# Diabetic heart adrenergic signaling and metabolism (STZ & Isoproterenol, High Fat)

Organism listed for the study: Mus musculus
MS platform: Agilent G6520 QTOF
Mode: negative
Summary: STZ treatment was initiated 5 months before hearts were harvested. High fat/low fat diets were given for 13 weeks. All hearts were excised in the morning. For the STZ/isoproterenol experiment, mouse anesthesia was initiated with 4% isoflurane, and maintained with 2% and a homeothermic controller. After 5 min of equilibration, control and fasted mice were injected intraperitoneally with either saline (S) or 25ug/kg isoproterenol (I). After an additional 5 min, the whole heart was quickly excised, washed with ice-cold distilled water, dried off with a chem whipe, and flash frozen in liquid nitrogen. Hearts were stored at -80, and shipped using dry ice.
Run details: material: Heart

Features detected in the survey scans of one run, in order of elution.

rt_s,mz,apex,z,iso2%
1865,345.096,6.9e2,-,-
1866,330.974,8.1e2,-,-
1866,276.935,7.6e2,-,-
1867,209.072,8.8e2,-,-
1867,466.135,6.9e2,-,-
1868,938.995,9.9e2,-,-
1868,515.281,8.0e2,-,-
1868,134.974,7.2e2,-,-
1869,291.101,7.5e2,-,-
1870,327.032,9.7e2,-,-
1871,257.926,1.6e3,-,-
1871,209.069,8.3e2,-,-
1871,156.952,7.5e2,-,-
1873,136.893,1.4e3,-,-
1873,318.146,6.9e2,-,-
1875,177.044,1.5e3,-,-
1876,260.923,7.9e2,-,-
1876,273.887,6.8e2,-,-
1877,241.218,7.0e2,-,-
1879,318.149,7.8e2,-,-
1880,693.973,7.1e2,-,-
1881,327.031,1.1e3,-,-
1881,316.884,9.2e2,-,-
1881,503.280,7.1e2,-,-
1882,132.870,8.5e2,-,-
1883,330.921,1.2e3,-,-
1883,291.103,7.8e2,-,-
1883,311.169,7.7e2,-,-
1884,256.236,7.1e2,-,-
1884,433.295,6.9e2,-,-
1885,345.090,9.5e2,-,-
1885,276.933,7.0e2,-,-
1886,465.130,1.3e3,-,-
1886,156.948,7.8e2,-,-
1886,407.162,7.4e2,-,-
1886,358.883,7.0e2,-,-
1887,287.913,8.4e2,-,-
1887,330.978,7.3e2,-,-
1888,380.979,8.1e2,-,-
1888,313.910,7.0e2,-,-
1889,259.923,1.3e3,-,-
1889,136.892,1.2e3,-,-
1889,407.157,7.2e2,-,-
1891,274.054,1.2e3,-,-
1891,327.032,8.4e2,-,-
1892,174.956,1.1e3,-,-
1892,284.269,7.9e2,-,-
1895,214.916,1.1e3,-,-
1895,273.885,8.6e2,-,-
1895,197.809,8.2e2,-,-
1896,335.905,7.6e2,-,-
1897,293.179,6.9e2,-,-
1898,176.897,1.2e3,-,-
1898,173.961,1.1e3,-,-
1900,330.922,1.1e3,-,-
1900,938.997,9.5e2,-,-
1901,230.987,8.1e2,-,-
1902,256.239,8.0e2,-,-
1903,212.083,8.7e2,-,-
1904,292.892,1.1e3,-,-
1904,600.236,7.1e2,-,-
1904,265.025,7.0e2,-,-
1905,339.034,7.1e2,-,-
1907,198.956,1.4e3,-,-
1907,227.203,8.5e2,-,-
1907,466.129,7.7e2,-,-
1907,261.057,6.9e2,-,-
1912,345.095,9.5e2,-,-
1913,260.920,8.6e2,-,-
1913,396.864,8.4e2,-,-
1915,171.140,7.3e2,-,-
1916,177.044,1.3e3,-,-
1917,263.009,1.4e3,-,-
1917,260.922,8.7e2,-,-
1917,444.135,8.2e2,-,-
1917,156.951,7.6e2,-,-
1917,188.940,7.5e2,-,-
1917,209.067,7.2e2,-,-
1917,287.913,6.9e2,-,-
1919,442.138,1.4e3,-,-
1919,292.893,9.0e2,-,-
1919,430.975,7.5e2,-,-
1920,195.032,7.1e2,-,-
1921,259.927,1.0e3,-,-
1921,334.143,8.9e2,-,-
1922,327.031,1.0e3,-,-
1922,159.847,9.3e2,-,-
1922,330.976,7.5e2,-,-
1922,180.994,7.5e2,-,-
1922,195.812,7.0e2,-,-
1923,177.042,1.6e3,-,-
1924,230.918,8.2e2,-,-
1924,339.036,7.7e2,-,-
1924,335.903,6.8e2,-,-
1925,711.942,8.7e2,-,-
1926,380.975,8.9e2,-,-
1927,249.038,1.3e3,-,-
1927,196.909,1.1e3,-,-
1927,265.029,7.2e2,-,-
1928,230.988,8.9e2,-,-
1928,433.289,6.8e2,-,-
1929,259.922,1.2e3,-,-
1932,177.043,1.4e3,-,-
1932,174.958,8.6e2,-,-
1932,141.017,7.3e2,-,-
1933,263.008,1.4e3,-,-
1935,959.975,1.5e3,-,-
1935,261.058,7.5e2,-,-
1936,259.926,1.2e3,-,-
1936,274.055,9.8e2,-,-
1938,407.165,7.2e2,-,-
1940,465.138,1.1e3,-,-
1940,396.863,8.8e2,-,-
1941,389.311,1.2e3,-,-
1941,316.880,8.3e2,-,-
1943,173.959,9.8e2,-,-
1943,249.037,9.6e2,-,-
1943,318.883,7.0e2,-,-
1944,196.906,1.6e3,-,-
1945,256.238,6.9e2,-,-
1945,202.055,6.9e2,-,-
1946,193.057,1.1e3,-,-
1947,180.995,7.2e2,-,-
1948,156.951,7.0e2,-,-
1949,330.977,8.8e2,-,-
1949,260.921,7.9e2,-,-
1950,248.976,1.4e3,-,-
1950,302.929,7.5e2,-,-
1952,220.068,6.9e2,-,-
1953,157.124,7.9e2,-,-
1953,156.948,7.4e2,-,-
1953,325.185,6.9e2,-,-
1954,291.102,8.7e2,-,-
1954,380.905,7.0e2,-,-
1955,120.038,8.5e2,-,-
1955,407.157,8.0e2,-,-
1955,316.883,7.8e2,-,-
1955,430.979,6.8e2,-,-
1956,293.181,7.4e2,-,-
1957,828.989,8.2e2,-,-
1958,345.090,1.1e3,-,-
1958,263.005,1.0e3,-,-
1958,636.214,9.2e2,-,-
1958,265.147,7.9e2,-,-
1959,274.883,9.2e2,-,-
1959,290.062,7.9e2,-,-
1960,249.041,1.3e3,-,-
1960,603.962,8.7e2,-,-
1960,265.029,7.3e2,-,-
1961,230.988,7.0e2,-,-
1962,248.974,1.4e3,-,-
1962,174.958,1.2e3,-,-
1962,316.884,9.8e2,-,-
1962,292.893,8.3e2,-,-
1962,135.897,7.1e2,-,-
1963,192.072,7.4e2,-,-
1963,600.236,6.9e2,-,-
1964,487.282,8.4e2,-,-
1964,212.084,7.2e2,-,-
1965,330.977,7.6e2,-,-
1966,141.018,9.2e2,-,-
1966,197.810,7.2e2,-,-
1966,130.994,6.9e2,-,-
1967,274.056,1.0e3,-,-
1967,195.812,8.5e2,-,-
1967,407.156,7.1e2,-,-
1968,327.027,9.3e2,-,-
1969,392.292,1.4e3,-,-
1969,293.179,6.9e2,-,-
1971,465.131,1.4e3,-,-
1971,265.149,1.2e3,-,-
1971,273.883,7.9e2,-,-
1972,171.140,6.8e2,-,-
1974,234.921,1.3e3,-,-
1974,249.037,1.2e3,-,-
1974,235.000,8.0e2,-,-
1974,361.190,7.4e2,-,-
1974,290.059,6.9e2,-,-
1975,330.922,1.4e3,-,-
1975,227.202,8.3e2,-,-
1975,519.111,7.8e2,1,-
1976,465.139,1.2e3,-,-
1976,132.870,8.0e2,-,-
1978,711.936,8.7e2,-,-
1979,292.889,7.2e2,-,-
1979,261.058,6.9e2,-,-
1981,291.100,7.8e2,-,-
1981,314.906,7.8e2,-,-
1981,339.035,7.7e2,-,-
1982,345.087,7.8e2,-,-
1983,196.907,1.1e3,-,-
1984,274.880,7.7e2,-,-
1986,329.289,1.2e3,-,-
1987,465.132,1.5e3,-,-
1988,248.973,1.4e3,-,-
1989,330.974,8.0e2,-,-
1989,290.065,7.9e2,-,-
1990,249.039,1.3e3,-,-
1990,159.847,1.1e3,-,-
1991,209.070,1.0e3,-,-
